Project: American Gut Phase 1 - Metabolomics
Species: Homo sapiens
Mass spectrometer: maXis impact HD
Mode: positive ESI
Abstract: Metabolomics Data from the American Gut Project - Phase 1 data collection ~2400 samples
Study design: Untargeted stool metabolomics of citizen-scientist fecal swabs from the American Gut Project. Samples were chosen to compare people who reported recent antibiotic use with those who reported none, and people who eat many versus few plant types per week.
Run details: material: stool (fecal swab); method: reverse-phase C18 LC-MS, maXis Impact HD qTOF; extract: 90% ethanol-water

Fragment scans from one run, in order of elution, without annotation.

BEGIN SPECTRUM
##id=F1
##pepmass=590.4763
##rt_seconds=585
Ion m/z, abundance
310.3056, 65
320.2459, 53
391.2449, 38
524.4563, 47
587.4160, 54
587.5593, 111
588.3763, 54
588.5142, 48
588.5564, 116
590.4777, 999
END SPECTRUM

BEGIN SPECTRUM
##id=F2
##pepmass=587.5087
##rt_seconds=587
Ion m/z, abundance
159.1183, 120
177.1155, 129
299.1375, 149
530.3754, 132
541.4706, 129
558.0060, 167
584.4808, 126
584.7352, 193
585.4831, 167
587.5013, 999
END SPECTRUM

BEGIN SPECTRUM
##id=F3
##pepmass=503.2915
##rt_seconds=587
Ion m/z, abundance
156.0612, 466
166.1002, 466
256.1272, 366
330.7416, 433
380.2667, 449
386.3683, 350
457.2774, 999
460.3646, 466
501.3332, 583
501.3843, 399
END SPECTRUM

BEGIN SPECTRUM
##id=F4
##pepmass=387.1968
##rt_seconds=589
Ion m/z, abundance
223.0479, 58
283.1572, 65
284.1593, 50
328.9595, 50
371.2204, 144
374.3284, 42
385.2198, 50
385.2570, 121
385.2786, 108
387.1980, 999
END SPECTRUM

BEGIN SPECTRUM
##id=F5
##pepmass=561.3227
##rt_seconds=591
Ion m/z, abundance
81.0717, 55
124.0879, 65
246.7994, 62
263.2326, 68
282.2763, 77
310.3089, 107
412.9885, 48
559.3802, 718
559.5124, 81
561.3252, 999
END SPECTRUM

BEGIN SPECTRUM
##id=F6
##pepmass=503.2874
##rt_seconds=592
Ion m/z, abundance
117.0914, 61
132.1013, 72
209.1191, 51
220.1510, 61
321.1225, 55
443.3395, 73
457.2719, 147
492.2503, 84
501.3380, 101
503.2828, 999
END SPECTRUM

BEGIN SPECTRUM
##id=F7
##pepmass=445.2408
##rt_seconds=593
Ion m/z, abundance
85.1035, 74
139.0681, 41
299.1673, 65
342.1913, 48
344.9947, 74
400.2488, 63
401.2341, 46
443.2972, 319
443.3312, 478
445.2412, 999
END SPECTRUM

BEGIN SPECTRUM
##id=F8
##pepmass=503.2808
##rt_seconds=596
Ion m/z, abundance
264.2747, 100
279.1773, 95
394.2823, 87
448.1958, 87
457.2780, 192
488.3099, 77
500.4778, 69
501.3357, 251
501.3991, 67
503.2829, 999
END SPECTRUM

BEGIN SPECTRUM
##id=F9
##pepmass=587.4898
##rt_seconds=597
Ion m/z, abundance
177.1664, 453
277.2158, 420
329.2899, 420
357.3186, 403
487.3878, 395
525.5065, 504
541.4534, 546
569.4916, 764
585.3394, 386
585.4858, 999
END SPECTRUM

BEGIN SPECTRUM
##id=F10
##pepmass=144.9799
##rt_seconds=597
Ion m/z, abundance
121.9661, 999
122.9684, 16
131.9621, 105
132.9590, 30
144.9825, 297
END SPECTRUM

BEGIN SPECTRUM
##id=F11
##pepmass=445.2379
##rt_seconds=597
Ion m/z, abundance
109.1014, 60
237.1053, 80
307.3694, 80
341.2005, 60
354.1869, 70
399.2355, 200
442.2866, 65
443.2974, 426
443.3394, 270
445.2401, 999
END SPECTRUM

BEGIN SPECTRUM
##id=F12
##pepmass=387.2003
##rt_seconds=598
Ion m/z, abundance
133.0870, 70
258.1076, 47
283.1639, 55
286.7554, 53
299.1428, 59
313.1440, 45
341.1741, 66
347.0259, 42
385.2565, 278
387.2019, 999
END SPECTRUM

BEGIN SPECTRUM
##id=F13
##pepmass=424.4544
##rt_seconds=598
Ion m/z, abundance
90.9758, 51
116.0822, 36
141.1600, 36
145.0940, 36
177.1151, 42
200.2013, 91
227.2019, 79
239.1493, 64
389.1451, 42
424.4516, 999
END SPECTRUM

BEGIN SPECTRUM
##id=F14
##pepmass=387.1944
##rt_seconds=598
Ion m/z, abundance
89.0598, 41
218.9906, 58
339.3496, 54
341.1907, 185
342.2038, 43
351.0048, 56
362.9174, 64
385.2564, 234
385.2918, 39
387.1988, 999
END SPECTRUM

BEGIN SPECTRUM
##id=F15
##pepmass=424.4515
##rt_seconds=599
Ion m/z, abundance
89.0587, 37
191.1100, 35
195.1249, 39
196.1390, 37
200.2042, 97
225.9092, 55
234.1504, 55
293.2085, 48
388.2287, 58
424.4531, 999
END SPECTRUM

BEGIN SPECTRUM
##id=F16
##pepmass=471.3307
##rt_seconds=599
Ion m/z, abundance
98.9860, 67
155.0647, 41
197.1018, 57
278.0220, 45
289.1398, 41
408.2436, 35
423.3491, 47
468.4346, 55
469.4284, 73
471.3278, 999
END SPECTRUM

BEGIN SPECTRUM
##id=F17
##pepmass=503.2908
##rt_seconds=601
Ion m/z, abundance
201.1665, 324
213.1156, 310
216.1030, 338
270.9469, 267
314.2031, 352
445.2509, 366
457.2767, 704
458.2700, 352
459.3032, 281
501.3398, 999
END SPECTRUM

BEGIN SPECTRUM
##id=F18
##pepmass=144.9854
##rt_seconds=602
Ion m/z, abundance
103.9554, 30
104.0461, 25
121.9650, 999
122.9707, 26
131.9648, 105
END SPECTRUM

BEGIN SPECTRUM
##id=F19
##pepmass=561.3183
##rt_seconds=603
Ion m/z, abundance
124.0856, 79
473.2825, 85
505.2775, 93
515.3215, 127
516.3136, 77
517.3281, 125
546.5242, 73
559.3806, 999
559.4710, 75
559.5221, 122
END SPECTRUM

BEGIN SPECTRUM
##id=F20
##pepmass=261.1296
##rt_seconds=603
Ion m/z, abundance
85.1039, 75
90.9747, 189
150.1057, 45
238.1761, 71
245.1536, 41
261.1306, 999
END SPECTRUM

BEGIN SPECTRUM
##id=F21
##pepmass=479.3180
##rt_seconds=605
Ion m/z, abundance
98.9847, 442
124.9363, 189
170.0128, 84
216.1126, 91
268.1801, 81
312.1802, 81
415.3870, 108
477.2400, 91
477.4153, 162
479.3219, 999
END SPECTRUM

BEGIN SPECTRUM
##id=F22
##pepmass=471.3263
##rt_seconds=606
Ion m/z, abundance
133.0919, 62
171.1215, 44
202.0680, 51
203.1415, 46
218.9242, 46
267.1148, 44
467.1480, 51
468.4125, 59
469.4337, 48
471.3296, 999
END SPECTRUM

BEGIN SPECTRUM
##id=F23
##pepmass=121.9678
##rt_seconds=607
Ion m/z, abundance
121.1001, 73
121.9654, 999
122.0645, 70
122.0983, 228
END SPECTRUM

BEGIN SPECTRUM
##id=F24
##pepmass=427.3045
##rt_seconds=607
Ion m/z, abundance
86.1007, 56
90.9748, 56
149.0637, 90
258.8829, 58
282.2362, 56
386.9828, 77
408.1739, 58
425.1887, 85
425.4182, 85
427.3034, 999
END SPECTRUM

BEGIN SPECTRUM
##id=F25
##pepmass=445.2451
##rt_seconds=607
Ion m/z, abundance
107.9674, 54
165.0901, 107
240.0866, 61
342.3194, 61
399.2368, 196
400.2359, 115
428.3616, 65
443.2981, 269
443.3368, 284
445.2447, 999
END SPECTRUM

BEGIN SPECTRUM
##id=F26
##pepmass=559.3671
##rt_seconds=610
Ion m/z, abundance
87.0411, 586
299.1468, 283
399.2313, 263
411.2610, 272
457.2661, 263
511.4188, 343
515.3182, 999
547.7092, 394
557.3631, 293
557.4598, 303
END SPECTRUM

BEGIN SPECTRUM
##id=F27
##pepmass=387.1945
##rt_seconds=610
Ion m/z, abundance
266.3163, 55
339.3303, 34
341.1981, 84
342.2010, 36
384.9874, 55
385.2585, 353
387.1964, 999
END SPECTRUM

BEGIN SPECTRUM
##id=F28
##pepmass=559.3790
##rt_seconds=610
Ion m/z, abundance
87.0435, 179
124.0838, 75
203.1310, 123
457.2766, 227
515.3136, 145
516.3251, 86
556.4444, 75
557.3646, 89
557.5256, 91
559.3815, 999
END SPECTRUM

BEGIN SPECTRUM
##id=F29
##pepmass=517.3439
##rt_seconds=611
Ion m/z, abundance
99.1147, 60
190.0820, 57
255.1253, 70
267.1747, 53
469.3091, 106
507.7805, 49
515.2780, 55
515.3260, 636
515.3572, 999
515.4182, 93
END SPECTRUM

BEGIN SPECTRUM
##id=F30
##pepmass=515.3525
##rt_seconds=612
Ion m/z, abundance
224.1877, 49
228.2049, 60
230.1692, 66
263.0486, 60
457.3470, 53
469.3169, 75
489.8163, 68
507.8078, 55
512.4874, 68
515.3572, 999
END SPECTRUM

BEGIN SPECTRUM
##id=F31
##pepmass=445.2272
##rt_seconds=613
Ion m/z, abundance
103.0781, 124
150.0574, 159
174.9924, 153
279.1921, 129
307.3058, 129
399.2357, 523
409.2567, 147
443.2023, 141
443.2987, 999
443.3351, 535
END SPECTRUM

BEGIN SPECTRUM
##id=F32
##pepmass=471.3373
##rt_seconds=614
Ion m/z, abundance
113.1235, 817
121.1002, 817
141.1565, 727
163.1529, 999
177.1277, 908
208.0979, 757
215.1803, 757
468.3530, 757
468.4133, 757
469.4593, 908
END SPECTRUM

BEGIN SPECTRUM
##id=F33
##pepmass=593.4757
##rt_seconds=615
Ion m/z, abundance
81.0711, 66
83.0846, 39
89.0557, 48
303.1402, 44
312.2842, 59
393.2836, 51
590.3604, 59
590.4453, 84
591.3724, 59
593.4813, 999
END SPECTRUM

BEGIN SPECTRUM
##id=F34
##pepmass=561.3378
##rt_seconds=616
Ion m/z, abundance
135.1243, 115
282.2645, 74
399.2278, 90
411.2573, 69
515.3175, 102
546.0178, 90
558.4894, 74
559.2749, 87
559.3806, 999
559.5256, 138
END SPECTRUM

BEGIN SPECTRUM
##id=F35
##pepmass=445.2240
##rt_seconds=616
Ion m/z, abundance
165.0955, 163
352.0273, 163
352.2682, 148
373.2158, 207
399.2375, 748
400.3538, 155
442.2914, 200
442.3918, 222
443.2356, 163
443.3107, 999
END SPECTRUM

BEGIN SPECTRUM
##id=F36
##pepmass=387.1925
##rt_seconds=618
Ion m/z, abundance
134.0904, 274
198.0192, 301
243.7347, 520
283.1518, 492
321.8730, 274
339.3662, 506
341.1922, 479
352.3133, 438
385.2128, 999
385.2653, 821
END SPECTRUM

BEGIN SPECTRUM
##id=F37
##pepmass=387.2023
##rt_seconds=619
Ion m/z, abundance
103.9761, 64
248.1744, 49
272.9874, 79
341.1946, 126
366.1395, 43
383.1683, 38
385.2571, 409
387.1975, 999
END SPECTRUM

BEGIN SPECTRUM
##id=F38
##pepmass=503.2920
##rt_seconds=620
Ion m/z, abundance
353.2381, 886
399.2809, 659
457.2755, 999
457.8952, 636
458.0666, 999
461.2575, 636
501.2632, 704
501.3196, 999
501.3518, 908
501.5107, 681
END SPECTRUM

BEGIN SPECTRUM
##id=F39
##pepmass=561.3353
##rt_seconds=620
Ion m/z, abundance
127.0669, 79
263.2471, 67
282.2831, 105
457.2790, 93
469.2753, 67
515.3101, 166
558.8329, 77
559.3250, 101
559.3821, 999
559.5170, 355
END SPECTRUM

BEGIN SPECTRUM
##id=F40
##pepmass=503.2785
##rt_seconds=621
Ion m/z, abundance
127.0296, 48
317.2253, 60
393.1586, 53
399.2491, 106
455.4070, 48
457.2808, 304
500.3774, 94
501.3366, 249
501.3732, 106
503.2832, 999
END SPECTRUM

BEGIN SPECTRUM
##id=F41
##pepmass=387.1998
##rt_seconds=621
Ion m/z, abundance
223.0983, 30
225.1117, 47
250.1981, 45
283.1577, 45
304.9894, 40
341.1885, 139
371.2322, 71
385.2558, 312
385.2969, 104
387.1979, 999
END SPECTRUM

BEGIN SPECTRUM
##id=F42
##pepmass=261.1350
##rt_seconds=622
Ion m/z, abundance
90.9766, 999
251.9074, 500
END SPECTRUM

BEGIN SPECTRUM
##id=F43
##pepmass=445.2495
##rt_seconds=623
Ion m/z, abundance
107.9577, 276
152.9926, 198
189.0135, 191
269.8610, 241
321.1294, 241
353.6704, 191
353.6879, 241
399.2415, 532
443.2996, 914
443.3309, 999
END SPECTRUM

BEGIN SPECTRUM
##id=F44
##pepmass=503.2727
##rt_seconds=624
Ion m/z, abundance
117.9606, 353
177.0914, 367
241.0981, 353
243.0728, 426
381.7893, 588
412.2782, 735
457.2822, 999
458.2854, 588
501.3048, 823
501.3569, 691
END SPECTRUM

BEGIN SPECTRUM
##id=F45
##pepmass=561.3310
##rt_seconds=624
Ion m/z, abundance
139.0768, 42
159.1012, 49
179.1751, 43
213.1093, 42
282.2807, 59
515.3169, 113
516.3214, 53
559.3785, 984
559.5166, 270
561.3254, 999
END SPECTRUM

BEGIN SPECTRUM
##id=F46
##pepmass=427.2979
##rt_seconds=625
Ion m/z, abundance
90.9766, 96
133.0995, 75
194.9578, 81
301.1750, 54
425.2709, 96
427.3015, 999
END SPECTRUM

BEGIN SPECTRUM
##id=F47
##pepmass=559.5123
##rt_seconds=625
Ion m/z, abundance
87.0410, 128
124.0894, 98
190.9050, 95
457.2763, 180
515.3192, 200
539.4408, 139
556.3680, 190
557.3686, 108
557.4549, 154
559.5191, 999
END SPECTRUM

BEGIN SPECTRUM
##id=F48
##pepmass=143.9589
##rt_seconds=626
Ion m/z, abundance
116.9708, 48
121.9655, 999
131.9613, 282
END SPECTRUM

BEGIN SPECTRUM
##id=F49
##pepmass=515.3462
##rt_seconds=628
Ion m/z, abundance
89.0542, 41
183.0513, 54
204.1077, 61
226.8932, 41
280.8694, 53
457.1078, 46
473.2570, 56
512.3798, 53
513.3673, 54
515.3536, 999
END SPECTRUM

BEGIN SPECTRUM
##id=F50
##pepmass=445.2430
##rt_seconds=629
Ion m/z, abundance
124.0894, 63
133.0845, 74
139.0796, 56
160.9800, 67
177.1115, 69
241.1079, 67
341.1860, 56
399.2418, 156
443.3136, 177
445.2415, 999
END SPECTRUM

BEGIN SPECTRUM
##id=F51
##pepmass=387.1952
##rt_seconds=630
Ion m/z, abundance
177.1164, 82
221.1423, 137
241.0954, 78
294.0626, 114
304.9879, 96
341.1945, 447
359.2045, 91
385.1345, 114
385.2560, 999
END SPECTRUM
